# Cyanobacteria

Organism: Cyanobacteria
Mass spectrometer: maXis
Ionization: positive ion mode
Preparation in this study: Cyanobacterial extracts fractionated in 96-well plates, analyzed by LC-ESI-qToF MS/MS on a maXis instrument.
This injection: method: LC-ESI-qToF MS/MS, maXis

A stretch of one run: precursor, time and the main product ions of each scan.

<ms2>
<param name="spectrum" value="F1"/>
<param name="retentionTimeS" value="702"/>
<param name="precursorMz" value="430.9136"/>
<masses>226.952 158.963 429.313 415.258 429.227 263.156 303.079 147.102 227.950 428.317 429.169 182.886 429.134 345.191 364.087 293.210 429.181</masses>
<heights>1000 360 143 116 107 101 87 81 81 78 76 74 69 67 67 63 45</heights>
</ms2>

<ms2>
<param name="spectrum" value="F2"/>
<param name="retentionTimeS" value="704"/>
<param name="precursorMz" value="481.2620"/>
<masses>481.262 254.286 226.945 479.322 297.149 479.249 283.185 228.271 347.336 478.291 478.775 255.283 352.402 441.299 393.169 301.159</masses>
<heights>1000 73 68 61 55 55 54 51 49 49 48 44 44 42 41 40</heights>
</ms2>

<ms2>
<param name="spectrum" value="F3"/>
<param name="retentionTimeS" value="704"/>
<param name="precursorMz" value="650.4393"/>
<masses>650.438 647.450 357.317 648.425 647.509 438.233 553.475 648.707 648.882 310.346 575.825 410.229 581.407 589.415 134.065 555.477 569.316 586.510</masses>
<heights>1000 255 159 150 129 126 98 98 86 82 80 73 73 73 72 72 72 72</heights>
</ms2>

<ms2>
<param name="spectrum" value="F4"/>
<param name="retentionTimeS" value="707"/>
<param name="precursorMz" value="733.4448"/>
<masses>664.453 665.465 733.440 666.450 730.457 430.912 661.428 667.444 226.949 731.486 655.542 684.477 731.419 662.422 478.287 671.836 729.487 731.817</masses>
<heights>1000 315 288 187 156 151 144 142 135 126 124 122 112 99 97 97 97 94</heights>
</ms2>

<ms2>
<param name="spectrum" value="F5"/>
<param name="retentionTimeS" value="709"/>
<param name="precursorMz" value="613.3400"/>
<masses>613.338 282.319 255.232 611.348 543.338 611.436 611.515 471.431 582.867 269.302 275.115 226.952 255.255 511.255 108.084 170.156 217.114 356.223</masses>
<heights>1000 187 179 155 153 133 129 114 110 104 98 96 96 92 90 88 88 84</heights>
</ms2>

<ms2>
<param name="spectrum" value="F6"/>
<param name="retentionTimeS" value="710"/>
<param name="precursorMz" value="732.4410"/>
<masses>664.451 732.438 665.455 729.465 666.446 226.950 728.464 662.440 663.422 729.575 430.915 593.378 730.649 594.377 730.595 489.798 137.134 155.101</masses>
<heights>1000 431 406 250 173 157 157 125 124 109 103 103 102 95 92 89 77 76</heights>
</ms2>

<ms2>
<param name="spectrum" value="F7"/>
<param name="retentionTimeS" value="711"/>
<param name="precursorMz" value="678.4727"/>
<masses>675.441 607.398 613.336 675.491 495.263 471.354 637.396 201.047 636.416 638.419 676.453 543.345 676.514 591.489 249.909 635.599 441.303 472.355</masses>
<heights>1000 847 824 596 580 542 542 496 466 466 458 427 404 397 374 366 359 359</heights>
</ms2>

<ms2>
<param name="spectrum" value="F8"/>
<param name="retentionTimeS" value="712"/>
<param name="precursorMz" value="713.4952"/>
<masses>713.494 711.430 645.437 644.426 108.082 553.021 649.429 117.089 575.400 431.913 665.473 671.470 325.243 301.221 433.250 607.404 158.967 176.081</masses>
<heights>1000 294 212 119 91 87 87 81 81 78 78 78 76 75 75 75 73 70</heights>
</ms2>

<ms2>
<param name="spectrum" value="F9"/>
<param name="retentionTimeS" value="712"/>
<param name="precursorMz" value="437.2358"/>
<masses>437.234 354.168 217.114 307.108 301.169 136.078 349.178 367.158 373.170 321.863 371.192 247.859 312.284 374.275 421.356 434.282 435.305 435.224</masses>
<heights>1000 72 65 65 60 57 53 53 53 52 52 50 50 50 50 49 49 48</heights>
</ms2>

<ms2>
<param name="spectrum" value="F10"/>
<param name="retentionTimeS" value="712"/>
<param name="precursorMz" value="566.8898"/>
<masses>430.908 226.952 362.931 294.938 158.962 522.554 265.967 363.920 565.275 122.099 303.113 478.540 370.391 564.500 529.317 481.190 564.200 245.231</masses>
<heights>1000 739 735 292 277 277 258 246 242 208 205 201 193 178 174 170 167 163</heights>
</ms2>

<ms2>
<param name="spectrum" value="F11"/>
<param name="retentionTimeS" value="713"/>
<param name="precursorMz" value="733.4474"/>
<masses>664.453 665.458 666.457 430.907 226.950 729.467 663.445 392.329 276.265 371.231 331.098 731.141 113.090 301.207 159.967 455.314 495.559 664.383</masses>
<heights>1000 432 299 219 168 166 143 131 123 113 111 109 107 104 102 98 92 92</heights>
</ms2>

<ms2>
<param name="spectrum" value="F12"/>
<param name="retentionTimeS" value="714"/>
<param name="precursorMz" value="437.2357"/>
<masses>437.237 434.277 399.000 284.943 219.219 232.995 349.200 435.224 158.967 376.202 123.120 321.867 430.314 294.243 349.230 282.315 435.343 384.379</masses>
<heights>1000 85 76 66 65 65 65 63 62 60 58 56 56 51 51 49 49 47</heights>
</ms2>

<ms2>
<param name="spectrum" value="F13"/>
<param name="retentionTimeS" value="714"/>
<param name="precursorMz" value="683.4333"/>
<masses>683.435 613.345 620.429 597.327 679.456 628.559 680.457 681.403 680.412 680.588 679.517 387.386 411.052 497.315 379.936 243.122 311.304 540.544</masses>
<heights>1000 91 91 72 67 54 54 54 49 49 44 43 43 43 42 40 40 40</heights>
</ms2>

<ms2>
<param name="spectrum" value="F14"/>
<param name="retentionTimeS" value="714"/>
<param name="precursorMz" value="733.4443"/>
<masses>664.457 430.910 733.446 665.458 226.954 731.414 666.466 396.219 730.413 663.446 662.430 158.969 731.328 731.509 729.466 342.188 621.047 545.005</masses>
<heights>1000 346 277 261 240 223 187 161 148 146 117 115 112 112 110 104 104 102</heights>
</ms2>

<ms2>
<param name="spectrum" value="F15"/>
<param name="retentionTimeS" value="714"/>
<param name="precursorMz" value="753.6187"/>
<masses>753.619 620.428 621.428 227.962 710.383 688.414 683.440 335.320 465.241 243.209 480.990 618.413 379.936 243.079 311.290 435.241 260.975 261.863</masses>
<heights>1000 428 157 147 131 129 124 117 115 113 113 113 111 108 108 106 104 104</heights>
</ms2>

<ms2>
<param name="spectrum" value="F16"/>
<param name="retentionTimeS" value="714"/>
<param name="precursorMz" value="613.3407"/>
<masses>613.342 543.338 611.325 226.949 611.436 255.231 544.337 609.679 611.539 362.115 282.311 284.258 610.409 611.259 283.276 280.226 254.279 303.075</masses>
<heights>1000 251 160 143 130 114 106 105 98 87 85 83 80 80 73 71 70 69</heights>
</ms2>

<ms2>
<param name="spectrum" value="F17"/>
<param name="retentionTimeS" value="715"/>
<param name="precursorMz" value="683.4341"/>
<masses>683.431 620.423 681.475 680.452 681.422 544.348 681.590 680.977 275.997 344.215 383.166 613.359 552.375 577.378 298.980 630.361 621.424 536.440</masses>
<heights>1000 139 111 94 89 77 71 61 57 57 54 53 48 48 46 46 45 44</heights>
</ms2>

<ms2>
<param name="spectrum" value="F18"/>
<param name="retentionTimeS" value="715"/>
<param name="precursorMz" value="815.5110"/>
<masses>815.512 813.635 813.432 353.258 813.483 353.307 811.660 567.393 488.157 543.338 681.437 670.372 212.984 747.499 217.105 745.515 767.520 523.614</masses>
<heights>1000 279 178 170 146 135 127 117 115 111 109 104 102 102 100 100 98 94</heights>
</ms2>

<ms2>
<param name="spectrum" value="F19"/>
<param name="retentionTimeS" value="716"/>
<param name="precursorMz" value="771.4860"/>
<masses>771.485 226.949 498.903 430.917 769.606 768.613 637.419 634.443 664.457 634.874 566.891 638.410 769.520 702.434 214.168 566.071 769.469 665.449</masses>
<heights>1000 393 214 113 111 102 87 84 74 70 64 64 62 60 59 59 59 57</heights>
</ms2>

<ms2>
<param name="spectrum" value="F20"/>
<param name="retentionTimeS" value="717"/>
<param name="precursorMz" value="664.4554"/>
<masses>664.454 396.214 662.439 438.226 662.754 226.954 430.911 661.466 423.219 495.269 593.374 620.428 362.924 173.076 217.105 628.458 560.421 172.113</masses>
<heights>1000 100 94 75 43 36 35 34 29 28 25 23 22 21 20 20 19 19</heights>
</ms2>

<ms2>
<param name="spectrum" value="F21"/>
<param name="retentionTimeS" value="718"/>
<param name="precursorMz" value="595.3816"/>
<masses>595.383 593.382 525.287 282.314 365.175 526.311 493.552 516.393 146.010 227.262 226.950 395.227 259.164 374.243 279.051 495.581 227.127 478.552</masses>
<heights>1000 311 192 165 97 95 72 66 65 65 64 64 62 62 60 58 57 57</heights>
</ms2>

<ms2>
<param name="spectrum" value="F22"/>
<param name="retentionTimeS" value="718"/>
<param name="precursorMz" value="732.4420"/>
<masses>664.452 665.454 732.442 666.457 729.474 728.459 226.953 730.435 661.438 668.461 430.908 730.591 729.387 729.817 577.133 593.389 491.469 667.478</masses>
<heights>1000 577 547 262 216 201 169 169 163 161 152 150 142 142 137 137 135 129</heights>
</ms2>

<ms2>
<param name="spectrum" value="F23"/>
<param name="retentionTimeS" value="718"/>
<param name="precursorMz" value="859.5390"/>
<masses>859.536 857.673 857.543 857.589 725.510 158.967 226.962 430.912 739.527 320.230 724.665 123.093 665.545 856.646 311.293 363.935 583.443 855.826</masses>
<heights>1000 327 212 136 123 110 106 106 106 100 98 96 96 96 93 93 91 91</heights>
</ms2>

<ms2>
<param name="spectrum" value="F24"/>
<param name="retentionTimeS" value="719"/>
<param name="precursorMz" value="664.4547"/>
<masses>664.455 438.224 662.445 396.217 158.966 621.431 593.380 621.398 662.493 595.384 439.231 362.925 620.427 622.421 648.480 430.911 486.176 661.432</masses>
<heights>1000 88 86 81 67 67 51 50 50 44 44 42 38 38 34 32 32 31</heights>
</ms2>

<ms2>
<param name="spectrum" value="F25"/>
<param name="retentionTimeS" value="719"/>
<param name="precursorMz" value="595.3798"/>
<masses>595.383 525.291 226.951 593.381 592.327 538.598 379.190 294.950 253.078 528.302 580.426 383.283 494.556 533.478 244.138 282.318 543.394 125.135</masses>
<heights>1000 167 153 117 95 87 83 79 69 69 68 66 66 66 65 64 64 62</heights>
</ms2>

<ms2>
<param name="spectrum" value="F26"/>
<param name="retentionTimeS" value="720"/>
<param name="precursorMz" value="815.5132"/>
<masses>815.513 813.654 811.457 489.367 813.463 247.148 635.684 158.966 301.732 813.574 477.039 676.912 750.583 651.429 607.399 744.474 491.478 678.467</masses>
<heights>1000 139 85 81 81 75 73 72 72 70 69 68 68 66 65 64 61 61</heights>
</ms2>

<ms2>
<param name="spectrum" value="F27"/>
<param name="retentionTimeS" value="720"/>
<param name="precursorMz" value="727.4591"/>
<masses>727.459 685.435 686.435 664.453 725.540 725.403 658.447 662.434 142.942 723.958 588.545 450.405 725.609 524.832 138.138 641.402 672.115 725.462</masses>
<heights>1000 207 109 97 81 74 65 61 56 56 55 54 53 52 51 51 51 47</heights>
</ms2>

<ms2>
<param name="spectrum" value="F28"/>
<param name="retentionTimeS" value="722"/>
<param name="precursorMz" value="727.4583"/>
<masses>727.459 686.445 685.426 664.457 725.409 723.460 660.427 725.679 226.949 657.360 593.385 687.443 663.443 439.281 456.835 284.298 213.187 422.885</masses>
<heights>1000 379 260 165 142 114 108 108 105 105 104 104 100 97 92 88 87 85</heights>
</ms2>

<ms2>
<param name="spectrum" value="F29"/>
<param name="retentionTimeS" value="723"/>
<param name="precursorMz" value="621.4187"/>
<masses>621.421 619.443 619.401 379.189 619.488 287.197 619.523 618.483 118.054 555.476 587.305 605.455 602.436 381.184 579.387 438.198 619.633 245.062</masses>
<heights>1000 318 274 266 250 165 162 146 113 92 92 92 91 86 86 84 83 81</heights>
</ms2>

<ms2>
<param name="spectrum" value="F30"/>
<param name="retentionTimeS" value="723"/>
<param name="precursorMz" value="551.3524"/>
<masses>551.353 481.259 508.546 284.302 520.576 548.615 234.084 503.964 294.305 549.462 381.388 199.096 298.273 122.099 226.255 536.531 298.340 457.193</masses>
<heights>1000 292 134 97 93 93 88 86 85 83 81 80 80 78 78 78 76 76</heights>
</ms2>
